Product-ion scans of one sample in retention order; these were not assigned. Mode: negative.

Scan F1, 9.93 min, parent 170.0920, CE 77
153.0656|999 170.0921|777 56.0642|524 86.0904|465

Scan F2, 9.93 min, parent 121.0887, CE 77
121.0887|999 95.5699|117 114.7246|115 61.1280|108 69.3120|103 85.6035|102 89.5213|102

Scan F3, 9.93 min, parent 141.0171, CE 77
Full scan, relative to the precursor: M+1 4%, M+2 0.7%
59.0139|999

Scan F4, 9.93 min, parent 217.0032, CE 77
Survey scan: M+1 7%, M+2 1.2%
59.0139|999 174.9932|277 217.0028|83 75.1085|30 50.0512|29

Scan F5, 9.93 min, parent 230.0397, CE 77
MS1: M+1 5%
61.9885|999 145.0622|164 61.8655|85 69.0819|70

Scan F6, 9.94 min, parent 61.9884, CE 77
61.9885|999 45.9935|70

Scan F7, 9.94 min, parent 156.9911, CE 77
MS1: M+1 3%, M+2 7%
59.0139|999 50.4372|41 66.0647|36 62.8658|35

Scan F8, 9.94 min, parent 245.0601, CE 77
160.0826|999 61.9886|405 98.0626|154 50.3714|114 130.3574|101 103.2003|100

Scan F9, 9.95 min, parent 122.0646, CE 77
76.0316|999 61.9885|745 122.0639|246

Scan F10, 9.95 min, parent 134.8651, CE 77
134.8658|999 96.9237|55 71.6754|50 66.2027|45 77.8387|43 73.2905|40

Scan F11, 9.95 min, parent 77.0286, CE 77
77.0286|999 67.8951|49 43.4506|47 67.3817|46 56.5169|44 62.7613|42

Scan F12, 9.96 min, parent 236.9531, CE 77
116.9286|999 99.9263|271 51.5855|137 97.1334|128 67.1312|115

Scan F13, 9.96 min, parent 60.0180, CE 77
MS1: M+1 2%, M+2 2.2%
60.0173|999

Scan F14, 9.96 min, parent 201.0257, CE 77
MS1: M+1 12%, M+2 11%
59.0139|999 157.0363|69 201.0264|60 63.9401|25 116.0603|22

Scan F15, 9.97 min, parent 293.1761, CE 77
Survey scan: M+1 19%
221.1550|999 220.1479|377 236.1059|335 274.8795|123 262.9438|112 192.1144|97

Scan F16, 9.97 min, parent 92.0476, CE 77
92.0476|999 65.0147|203 40.8803|89

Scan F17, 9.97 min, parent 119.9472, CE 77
61.9885|999 62.9033|62 63.9133|61 66.9408|57

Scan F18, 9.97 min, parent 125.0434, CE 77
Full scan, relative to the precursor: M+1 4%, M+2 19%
59.0139|999 115.0340|46 82.0050|43 102.0793|41

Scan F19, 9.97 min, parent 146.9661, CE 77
61.9885|999 45.9935|31

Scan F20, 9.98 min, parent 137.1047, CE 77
137.1047|999 71.1527|90 66.7088|80

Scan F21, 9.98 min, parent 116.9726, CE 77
99.9261|999 73.0300|511 59.0140|292 101.9480|274 57.9982|268

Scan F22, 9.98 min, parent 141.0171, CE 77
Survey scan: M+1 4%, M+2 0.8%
59.0139|999

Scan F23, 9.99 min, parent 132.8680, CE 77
132.8681|999 93.1375|50 40.3423|43 49.5424|42 52.8651|41 89.9256|40 85.2067|36

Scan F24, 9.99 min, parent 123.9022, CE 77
123.9021|999 59.0141|222 95.6577|100 64.8480|83

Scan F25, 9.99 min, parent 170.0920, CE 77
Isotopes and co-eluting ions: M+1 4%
153.0663|999 129.1701|682 101.0318|522 71.0111|495

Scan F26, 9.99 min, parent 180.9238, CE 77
83.0253|999 42.9488|389 90.9783|383 94.0916|357 122.9973|350

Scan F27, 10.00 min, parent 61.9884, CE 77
61.9885|999 45.9935|65

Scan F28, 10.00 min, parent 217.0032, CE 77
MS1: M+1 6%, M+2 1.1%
59.0139|999 174.9928|311 217.0035|102

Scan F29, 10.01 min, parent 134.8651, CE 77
134.8656|999 52.0232|44 63.2792|40 68.7799|39 41.1212|37 45.0233|37 78.8516|37 42.4444|36 66.8220|35

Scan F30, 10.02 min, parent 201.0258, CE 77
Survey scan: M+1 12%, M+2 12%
59.0139|999 157.0356|42 201.0257|24 92.0354|22

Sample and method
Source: Escherichia coli
Acquired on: Thermo Orbitrap Exploris 240
Dose: 4x MIC
Strain: clinical isolate
Time: 0 h
Material: bacterial cell pellet
Study: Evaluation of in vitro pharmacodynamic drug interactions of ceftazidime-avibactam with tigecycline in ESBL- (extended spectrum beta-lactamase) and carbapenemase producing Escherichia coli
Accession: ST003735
